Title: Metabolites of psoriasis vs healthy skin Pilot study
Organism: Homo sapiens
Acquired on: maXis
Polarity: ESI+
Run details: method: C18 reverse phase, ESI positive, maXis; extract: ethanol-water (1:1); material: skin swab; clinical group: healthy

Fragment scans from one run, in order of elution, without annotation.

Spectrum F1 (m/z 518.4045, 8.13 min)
90.976:65 121.106:82 125.058:64 133.091:63 183.102:78 189.104:66 313.275:71 431.796:64 484.377:84 503.346:100

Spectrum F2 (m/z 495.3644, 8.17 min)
155.101:38 173.154:31 175.003:34 183.097:33 261.149:33 298.867:35 479.406:33 493.370:44 493.401:37 495.371:100

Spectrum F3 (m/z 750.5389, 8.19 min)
269.708:77 647.464:61 675.476:60 701.203:66 733.526:68 747.465:100 747.508:70 748.157:64 748.500:71 750.529:99

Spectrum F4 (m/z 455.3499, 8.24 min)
123.123:100 127.076:69 163.150:64 189.164:75 384.782:58 406.108:73 407.294:65 452.524:57 453.335:80 453.373:66

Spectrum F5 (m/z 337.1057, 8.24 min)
114.088:22 121.102:16 136.977:13 224.203:19 226.943:15 237.218:15 289.061:16 319.296:9 335.186:16 337.104:100

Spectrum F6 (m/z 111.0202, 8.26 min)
84.948:47 98.507:31 99.512:100 108.519:61

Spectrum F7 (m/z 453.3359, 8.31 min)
133.100:21 135.115:18 163.146:26 176.154:21 177.095:15 177.166:16 187.146:22 189.172:26 451.364:26 453.336:100

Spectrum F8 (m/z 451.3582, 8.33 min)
95.090:53 136.122:30 149.039:32 175.148:30 201.163:37 215.180:40 217.201:48 240.178:30 265.258:30 451.354:100

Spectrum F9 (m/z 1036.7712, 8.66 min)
127.143:22 131.046:28 133.088:44 167.115:23 177.109:43 209.129:22 265.159:27 361.238:58 428.362:30 1036.770:100

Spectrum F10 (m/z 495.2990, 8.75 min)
97.910:33 190.901:31 205.101:37 225.102:29 267.272:32 343.318:30 373.222:32 452.478:35 493.344:35 495.300:100

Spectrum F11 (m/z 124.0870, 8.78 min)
107.947:12 124.087:100

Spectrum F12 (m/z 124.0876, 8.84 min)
123.091:34 124.034:11 124.064:15 124.087:100

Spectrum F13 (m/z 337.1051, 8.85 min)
111.115:17 137.137:15 190.912:21 205.198:15 242.848:15 259.126:16 279.299:25 288.855:22 326.666:30 337.106:100

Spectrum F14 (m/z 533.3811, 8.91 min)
147.117:6 162.058:6 165.081:7 193.191:7 239.148:7 275.165:6 279.167:6 531.353:12 531.395:7 533.382:100

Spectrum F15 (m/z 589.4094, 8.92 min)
116.084:15 183.218:14 221.135:12 261.162:12 298.276:12 352.178:12 411.363:14 586.847:13 587.433:15 589.405:100

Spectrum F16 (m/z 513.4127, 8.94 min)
95.106:41 113.056:28 123.118:29 181.950:32 221.088:26 274.793:30 373.214:27 401.155:27 496.390:27 513.414:100

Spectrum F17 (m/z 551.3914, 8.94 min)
99.117:14 114.096:13 125.098:11 163.008:11 509.376:12 513.402:12 543.735:13 549.368:26 549.412:18 551.391:100

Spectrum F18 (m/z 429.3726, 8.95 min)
91.053:14 95.088:12 119.091:12 157.108:13 161.102:11 163.156:12 242.851:11 395.368:14 427.345:16 429.375:100

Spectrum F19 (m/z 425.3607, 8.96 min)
90.977:7 133.086:7 225.159:8 245.146:7 260.231:9 310.344:8 374.710:6 379.826:6 381.342:6 425.358:100

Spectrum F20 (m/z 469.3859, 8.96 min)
162.901:18 229.057:18 231.016:17 266.295:14 270.245:14 298.275:21 299.286:29 336.818:15 395.371:15 469.382:100

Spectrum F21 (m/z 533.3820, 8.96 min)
111.120:70 194.131:82 196.869:84 214.181:100 229.204:72 280.267:75 313.687:76 418.288:86 531.367:93 533.381:78

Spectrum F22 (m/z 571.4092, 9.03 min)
89.969:94 145.123:94 181.087:77 245.141:90 286.084:77 301.225:80 394.458:74 404.901:77 528.986:100 548.524:83

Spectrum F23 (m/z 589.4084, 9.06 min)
95.088:29 159.118:33 205.984:27 318.689:31 369.350:29 395.371:57 396.365:35 413.379:82 587.418:64 589.406:100

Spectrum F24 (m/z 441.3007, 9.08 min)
127.076:16 145.167:14 177.092:15 241.154:15 248.241:18 352.671:16 403.221:14 407.062:15 439.280:14 441.301:100

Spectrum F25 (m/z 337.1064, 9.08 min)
122.106:34 233.902:25 241.052:23 269.047:15 277.128:14 319.253:8 321.306:21 327.044:12 335.270:7 337.103:100

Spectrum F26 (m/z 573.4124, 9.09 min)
119.085:22 179.105:25 277.144:22 315.161:21 317.174:85 318.173:49 433.239:19 536.454:20 571.457:37 573.412:100

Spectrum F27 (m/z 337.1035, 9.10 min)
83.086:37 91.051:34 100.076:32 140.072:20 176.885:24 247.242:42 268.163:27 289.146:23 335.128:24 337.105:100

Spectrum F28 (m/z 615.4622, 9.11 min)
133.100:43 147.118:46 249.187:45 425.348:57 561.422:68 579.443:56 611.926:78 612.475:71 613.434:100 613.463:76

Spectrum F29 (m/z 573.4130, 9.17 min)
117.957:23 184.885:27 223.097:29 286.943:24 317.174:100 318.760:23 319.192:22 437.317:26 517.385:23 573.414:93

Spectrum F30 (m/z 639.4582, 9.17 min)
142.938:50 214.153:29 310.306:25 377.220:24 441.308:23 483.384:23 485.353:26 637.449:32 637.525:40 639.458:100

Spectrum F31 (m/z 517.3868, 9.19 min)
175.140:23 196.145:19 198.118:18 233.115:55 234.131:26 235.132:30 259.126:19 315.224:20 515.354:20 517.386:100

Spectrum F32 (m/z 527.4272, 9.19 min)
133.089:10 142.937:11 173.934:9 209.123:9 246.830:8 305.155:7 352.798:7 382.341:7 511.290:11 527.430:100

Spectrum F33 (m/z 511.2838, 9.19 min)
101.063:18 127.114:17 142.937:100 143.938:16 144.934:16 160.952:18 175.112:16 211.137:26 364.783:17 381.211:17

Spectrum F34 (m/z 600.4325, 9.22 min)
81.029:44 133.091:33 149.126:31 173.152:98 214.157:48 233.175:54 310.229:33 395.370:43 413.376:100 413.456:32

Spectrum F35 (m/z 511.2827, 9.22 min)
78.995:24 133.087:27 142.938:100 161.148:25 167.146:24 211.140:27 213.137:23 411.284:23 497.401:25 511.279:33

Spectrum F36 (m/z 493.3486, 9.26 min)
97.064:13 165.024:12 177.129:14 184.889:13 244.217:12 327.261:11 349.234:16 431.189:14 479.410:12 493.350:100

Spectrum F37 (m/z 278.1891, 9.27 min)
91.053:48 105.066:45 149.019:44 184.890:43 191.089:73 218.104:45 232.133:46 239.877:37 255.907:40 278.193:100

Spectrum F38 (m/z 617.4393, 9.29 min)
139.036:28 213.162:34 309.280:26 333.170:44 393.354:30 409.341:28 412.361:26 483.423:28 615.450:55 617.439:100

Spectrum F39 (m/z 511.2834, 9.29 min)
137.100:33 142.938:100 191.143:39 195.096:30 204.936:35 217.083:40 269.836:35 297.926:41 341.946:31 455.803:35

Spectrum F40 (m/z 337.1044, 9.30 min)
89.061:100 128.078:71 153.122:100 200.861:75 268.962:86 335.197:75

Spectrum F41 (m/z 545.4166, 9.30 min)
90.936:13 151.109:13 255.236:15 261.147:59 262.146:15 278.841:14 339.257:13 438.281:14 507.668:14 545.418:100

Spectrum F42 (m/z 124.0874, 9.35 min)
83.061:10 124.087:100

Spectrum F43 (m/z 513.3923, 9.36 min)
97.101:27 138.140:33 161.140:27 175.176:33 189.170:45 191.178:42 203.182:36 263.196:31 453.376:37 513.397:100

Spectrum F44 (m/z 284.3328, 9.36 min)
148.964:18 210.881:20 215.884:17 226.171:13 235.898:14 243.881:19 244.064:21 261.895:15 279.908:13 284.330:100

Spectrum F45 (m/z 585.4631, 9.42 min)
117.121:5 125.121:5 285.873:6 399.183:5 411.365:100 412.367:28 413.371:9 569.306:5 582.401:9 585.468:80

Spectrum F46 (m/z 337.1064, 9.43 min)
194.949:19 224.900:14 268.095:12 298.688:13 321.313:14 322.315:15 335.304:20 337.105:100

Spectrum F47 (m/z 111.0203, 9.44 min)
77.833:53 90.506:43 96.680:5 99.514:10 100.492:50 108.501:44 108.519:100 108.717:11 109.069:33 109.518:94

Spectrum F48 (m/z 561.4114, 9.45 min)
165.116:8 184.895:10 263.157:16 348.776:8 525.449:8 552.919:8 558.425:7 559.383:10 559.859:8 561.412:100

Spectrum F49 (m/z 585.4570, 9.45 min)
129.988:29 205.206:29 214.154:34 231.196:30 269.725:29 278.115:32 411.362:100 412.365:68 413.374:33 563.392:29

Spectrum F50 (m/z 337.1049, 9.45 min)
85.100:19 228.218:6 250.863:7 267.158:12 270.725:21 333.256:9 334.906:9 335.174:28 337.102:100

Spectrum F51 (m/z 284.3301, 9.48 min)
80.947:12 160.084:12 210.883:9 212.996:8 216.922:13 260.888:9 277.916:11 279.904:10 281.900:17 284.332:100

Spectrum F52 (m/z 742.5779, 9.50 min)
208.913:51 223.135:52 262.251:73 283.187:52 283.297:54 385.289:60 495.836:67 724.569:62 739.607:100 740.563:62

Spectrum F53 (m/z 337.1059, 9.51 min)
87.978:23 90.985:5 168.038:11 185.889:15 190.907:20 259.872:21 319.278:24 321.313:20 334.764:21 337.101:100

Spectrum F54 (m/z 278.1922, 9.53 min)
91.051:30 149.024:31 179.092:35 191.137:51 192.092:33 205.103:48 218.107:36 226.961:23 233.132:39 278.189:100

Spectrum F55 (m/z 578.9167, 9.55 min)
81.042:44 171.137:100 179.068:44 204.157:50 218.932:51 282.090:46 303.216:42 305.234:44 557.537:42 578.913:61

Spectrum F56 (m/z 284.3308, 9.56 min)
189.030:25 212.883:24 217.083:21 218.917:23 231.911:21 260.888:22 261.895:57 279.931:23 280.783:22 284.333:100

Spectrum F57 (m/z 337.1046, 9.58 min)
109.065:34 149.097:28 190.901:46 215.969:27 254.950:22 278.934:24 308.913:18 310.904:24 335.222:10 337.106:100

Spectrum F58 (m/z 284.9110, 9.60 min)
80.947:96 108.050:60 168.057:74 211.144:74 219.136:61 261.895:87 279.905:75 280.903:47 283.160:100 283.281:69

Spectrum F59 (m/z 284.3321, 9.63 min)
80.944:14 116.959:13 168.046:13 176.112:14 192.875:14 193.874:13 256.894:31 261.896:14 262.886:19 284.331:100

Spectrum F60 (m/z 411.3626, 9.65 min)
107.050:22 107.965:15 145.099:14 157.113:16 258.189:12 285.261:14 369.735:18 391.754:14 409.335:16 411.363:100

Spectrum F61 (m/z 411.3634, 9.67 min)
90.974:25 253.189:26 258.915:25 262.893:30 269.161:21 289.058:25 324.811:23 328.177:22 403.955:25 411.361:100

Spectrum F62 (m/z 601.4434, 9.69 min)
172.101:15 213.117:14 316.163:14 317.173:73 318.178:23 319.184:19 411.363:40 599.427:27 599.461:20 601.448:100

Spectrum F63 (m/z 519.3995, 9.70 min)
180.868:19 181.955:19 188.915:24 226.957:18 263.161:100 264.162:33 411.360:22 505.247:22 517.385:19 519.401:99

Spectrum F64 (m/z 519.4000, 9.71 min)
101.100:17 151.128:15 152.034:15 181.948:15 263.163:38 264.176:18 364.198:16 402.262:15 431.358:16 519.398:100

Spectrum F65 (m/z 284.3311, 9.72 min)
90.975:23 216.922:47 228.899:22 233.899:20 235.171:22 244.157:21 256.887:22 261.891:43 280.906:22 284.331:100

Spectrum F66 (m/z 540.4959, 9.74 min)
90.975:23 226.953:25 238.250:50 250.253:75 265.151:27 266.853:27 268.260:43 504.533:30 522.491:100 523.490:33

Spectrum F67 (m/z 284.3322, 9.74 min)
82.945:29 99.082:17 158.965:23 177.161:17 216.916:30 220.866:14 233.890:14 262.893:15 269.216:18 284.331:100

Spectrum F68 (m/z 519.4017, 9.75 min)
250.252:27 263.162:57 264.171:27 290.882:25 294.941:25 356.282:22 387.364:29 417.134:23 482.694:23 519.408:100

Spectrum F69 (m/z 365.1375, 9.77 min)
98.987:24 158.961:20 184.893:26 196.864:16 227.954:25 275.915:19 305.144:21 319.058:22 347.312:45 365.137:100

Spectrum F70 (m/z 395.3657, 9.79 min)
108.092:19 145.102:30 159.116:17 189.178:16 190.166:20 226.952:18 308.361:19 313.184:15 377.316:15 395.365:100

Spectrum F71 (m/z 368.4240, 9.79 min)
82.943:16 166.986:17 174.934:20 202.898:19 244.198:17 307.158:22 328.883:20 349.360:15 366.246:26 368.423:100

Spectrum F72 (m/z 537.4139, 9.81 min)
95.084:18 117.088:15 184.894:14 216.926:24 261.184:15 268.102:14 391.365:16 395.363:14 487.809:19 537.411:100

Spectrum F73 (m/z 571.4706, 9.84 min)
184.142:6 211.145:6 284.812:6 300.247:6 393.348:6 411.362:100 411.436:7 412.364:36 412.434:6 413.372:10

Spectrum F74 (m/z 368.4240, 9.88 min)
158.962:17 184.889:32 185.891:14 208.925:14 242.851:14 252.872:13 253.879:14 301.008:13 322.790:13 368.424:100

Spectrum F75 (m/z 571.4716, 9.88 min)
123.116:37 140.067:32 226.950:26 232.890:34 255.233:28 317.908:28 333.819:31 411.360:100 412.367:56 540.499:33

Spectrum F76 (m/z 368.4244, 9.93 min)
98.920:8 149.131:9 182.087:10 184.886:8 185.886:8 237.108:8 316.379:8 320.861:14 342.803:10 368.426:100

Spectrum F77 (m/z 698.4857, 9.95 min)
214.155:29 270.173:27 331.745:32 358.858:30 411.373:29 502.842:29 545.396:28 696.003:63 696.522:55 698.486:100

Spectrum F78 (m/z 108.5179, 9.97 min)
79.010:8 87.002:9 89.008:10 89.963:11 92.994:15 97.009:20 98.013:100 98.961:10 100.013:21 106.015:11

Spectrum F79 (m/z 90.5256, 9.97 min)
78.930:5 79.018:44 87.005:6 87.067:4 87.866:5 88.023:100 89.024:5

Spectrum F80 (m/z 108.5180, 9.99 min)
79.004:12 87.004:44 88.021:10 90.948:12 95.013:9 95.032:10 96.009:50 98.013:100 100.012:10 100.032:9

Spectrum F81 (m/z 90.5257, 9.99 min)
78.981:4 79.017:86 79.046:11 83.092:10 84.006:14 88.000:10 88.023:100 89.003:12

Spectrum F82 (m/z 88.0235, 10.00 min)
79.027:18 88.021:100

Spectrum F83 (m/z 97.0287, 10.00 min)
78.002:42 86.005:87 87.004:100

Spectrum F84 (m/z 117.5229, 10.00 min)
90.945:55 96.042:28 99.001:70 99.949:100 100.066:36 102.940:61 108.959:18 111.968:72 113.962:78
